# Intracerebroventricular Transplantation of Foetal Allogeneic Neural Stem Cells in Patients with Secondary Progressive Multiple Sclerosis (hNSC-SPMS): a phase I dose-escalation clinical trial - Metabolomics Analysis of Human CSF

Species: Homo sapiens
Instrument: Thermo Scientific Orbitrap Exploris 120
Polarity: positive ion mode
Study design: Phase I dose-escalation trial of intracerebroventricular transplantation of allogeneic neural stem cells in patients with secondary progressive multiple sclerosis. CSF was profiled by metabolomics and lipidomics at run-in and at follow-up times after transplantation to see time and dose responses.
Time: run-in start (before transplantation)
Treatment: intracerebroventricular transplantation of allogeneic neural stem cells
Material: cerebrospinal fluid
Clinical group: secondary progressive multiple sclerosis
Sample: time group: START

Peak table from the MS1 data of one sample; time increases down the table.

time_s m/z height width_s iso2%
257 215.164 4.9e4 11 -
257 186.076 4.9e4 7 -
257 204.087 4.7e4 6 -
257 173.985 5.3e4 6 -
257 244.998 5.1e4 11 -
258 140.987 6.2e4 17 -
258 167.107 5.6e4 7 -
258 193.977 5.4e4 9 -
258 130.905 4.6e4 4 -
258 156.991 2.3e5 8 -
258 171.102 6.2e4 8 -
258 172.097 4.9e4 2 -
258 746.155 4.7e4 4 -
258 170.118 4.7e4 5 -
258 155.987 6.3e4 3 -
258 385.347 6.2e4 16 -
258 166.086 5.3e4 5 -
258 197.154 5.3e4 10 -
258 156.066 4.6e4 2 -
258 91.028 7.8e4 11 -
258 172.133 5.7e4 39 -
258 274.901 5.0e4 3 -
259 68.993 6.9e5 4 -
259 170.982 6.4e4 13 -
259 143.997 6.0e4 6 -
259 153.091 5.5e4 6 -
259 122.964 5.1e4 6 -
259 140.996 4.7e4 7 -
259 255.195 6.0e4 6 -
259 114.517 5.4e4 5 -
260 119.029 1.4e5 2 -
260 195.123 6.0e4 6 -
260 127.979 4.7e4 4 -
260 87.092 5.9e4 41 -
260 215.128 5.0e4 2 -
260 200.991 6.7e4 6 -
261 90.507 3.7e5 2 -
261 186.076 5.5e4 29 -
261 98.060 5.3e4 3 -
261 370.355 4.6e4 5 -
261 160.972 4.6e4 8 -
261 111.530 6.0e4 2 -
261 171.102 5.5e4 3 -
261 318.887 4.8e4 11 -
261 105.016 4.7e4 3 -
262 167.107 5.2e4 11 -
262 78.500 4.7e4 4 -
262 146.961 4.7e4 5 -
262 482.154 4.6e4 8 -
262 73.532 1.9e5 4 -
262 704.212 5.8e4 11 -
262 539.147 5.5e4 8 -
262 94.546 5.3e4 4 -
262 119.029 1.6e5 4 -
262 113.071 5.4e4 7 -
262 391.109 4.6e4 5 -
262 156.102 5.2e4 3 -
263 98.016 1.1e5 2 -
263 214.988 4.8e4 6 -
263 390.111 6.0e4 9 -
263 187.959 5.6e4 3 -
264 132.976 5.4e4 4 -
264 225.149 5.1e4 5 -
264 244.998 4.8e4 8 -
264 72.937 4.6e4 4 -
264 113.029 1.1e5 3 -
264 333.548 5.1e4 2 -
264 297.037 4.8e4 5 -
264 115.017 5.2e4 12 -
264 120.089 5.1e4 2 -
264 237.185 4.7e4 11 -
265 195.123 5.1e4 2 -
265 482.154 5.0e4 5 -
266 746.155 5.4e4 14 -
266 101.012 4.8e4 6 -
266 584.205 5.3e4 9 -
266 78.500 4.6e4 5 -
266 90.507 4.0e5 3 -
267 101.011 7.0e4 5 -
267 154.044 4.6e4 8 -
267 112.520 6.7e4 2 -
267 371.316 5.8e4 21 -
267 114.092 4.9e4 19 -
267 187.959 4.7e4 4 -
268 115.964 1.8e5 4 -
268 101.060 6.3e4 3 -
268 112.021 5.4e4 2 -
268 143.997 6.1e4 29 -
268 67.996 4.9e4 5 -
268 160.972 5.5e4 2 -
269 119.029 1.2e5 3 -
269 78.999 4.8e4 11 -
269 112.520 7.1e4 3 -
269 195.088 5.3e4 5 -
269 365.194 5.1e4 2 -
270 98.016 9.3e4 3 -
270 373.105 6.8e4 23 -
270 184.485 6.1e4 4 -
270 211.169 5.1e4 23 -
271 113.030 7.4e4 17 -
